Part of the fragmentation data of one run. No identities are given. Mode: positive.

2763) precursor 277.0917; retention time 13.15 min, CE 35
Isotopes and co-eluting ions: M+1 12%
235.136|100%,115.152|85%,259.241|65%,249.028|21%,231.221|20%,221.030|15%,260.226|14%,136.992|8%,204.204|7%,163.147|7%,187.036|6%,245.169|5%,217.235|5%,215.141|5%,195.233|5%,253.726|5%,148.163|5%,236.029|4%

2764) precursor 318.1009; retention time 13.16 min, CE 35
197.034|100%,300.074|14%,309.130|7%,199.034|5%,148.159|4%,205.089|4%,273.749|3%

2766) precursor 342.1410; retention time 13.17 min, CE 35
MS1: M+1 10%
180.101|100%

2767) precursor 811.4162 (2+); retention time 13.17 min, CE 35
736.817|100%,680.365|50%,737.552|25%,1165.552|18%,788.299|17%,722.985|15%,666.435|9%,788.987|8%,1066.462|8%,728.455|7%,1222.613|7%,793.646|7%,1166.557|7%,1164.529|5%,1221.784|4%,665.800|4%,995.459|3%,994.659|3%

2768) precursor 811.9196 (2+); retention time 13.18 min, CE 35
737.442|100%,680.974|41%,736.664|31%,680.237|27%,788.770|24%,1166.536|13%,794.087|12%,667.011|11%,1165.452|10%,723.536|9%,308.123|8%,666.240|7%,789.567|7%,722.829|6%,1223.633|6%,728.194|5%,1066.536|5%,1164.458|5%

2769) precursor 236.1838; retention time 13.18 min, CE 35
87.103|100%,166.214|16%,218.188|4%

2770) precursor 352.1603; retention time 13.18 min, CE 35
190.113|100%,334.131|56%,342.984|16%,343.959|15%,144.133|12%,151.013|12%,316.202|9%,172.028|9%,203.141|9%,260.130|8%,308.140|8%,331.932|8%,288.827|6%,306.067|6%,229.067|5%,319.215|5%,255.269|5%,201.995|5%

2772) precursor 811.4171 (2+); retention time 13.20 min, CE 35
736.823|100%,680.388|62%,737.564|26%,723.052|15%,1165.540|15%,788.229|14%,666.530|12%,1164.474|10%,793.717|10%,788.986|7%,1222.446|7%,1066.415|6%,728.479|4%,1166.579|4%,681.403|4%,1065.328|3%,1221.488|3%,995.449|3%

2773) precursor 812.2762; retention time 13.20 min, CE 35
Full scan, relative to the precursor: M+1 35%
737.514|100%,308.104|60%,736.807|54%,681.079|39%,680.373|33%,788.974|31%,488.021|24%,650.140|14%,802.710|13%,667.085|12%,723.244|12%,666.329|11%,794.516|9%,724.088|7%,738.388|6%,632.061|6%,793.797|5%,728.075|3%

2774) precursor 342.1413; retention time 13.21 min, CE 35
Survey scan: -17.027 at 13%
180.087|100%,163.013|3%

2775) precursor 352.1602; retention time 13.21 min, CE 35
190.178|100%,334.215|33%,342.990|19%,335.197|11%,151.114|10%,331.693|8%,306.143|8%,321.245|6%,213.215|6%,173.048|5%,253.055|5%,270.969|5%,272.272|4%,192.932|4%,237.057|4%,311.747|3%,286.972|3%,309.259|3%

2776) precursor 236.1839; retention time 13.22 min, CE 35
86.092|100%,87.092|59%,166.128|9%

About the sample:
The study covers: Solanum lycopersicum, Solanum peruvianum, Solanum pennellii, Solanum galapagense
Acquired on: LTQ-FT (Thermo Fisher Scientific)
Sample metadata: tissue: fruit; organism: Solanum pimpinellifolium; cultivar: LA1589
Title: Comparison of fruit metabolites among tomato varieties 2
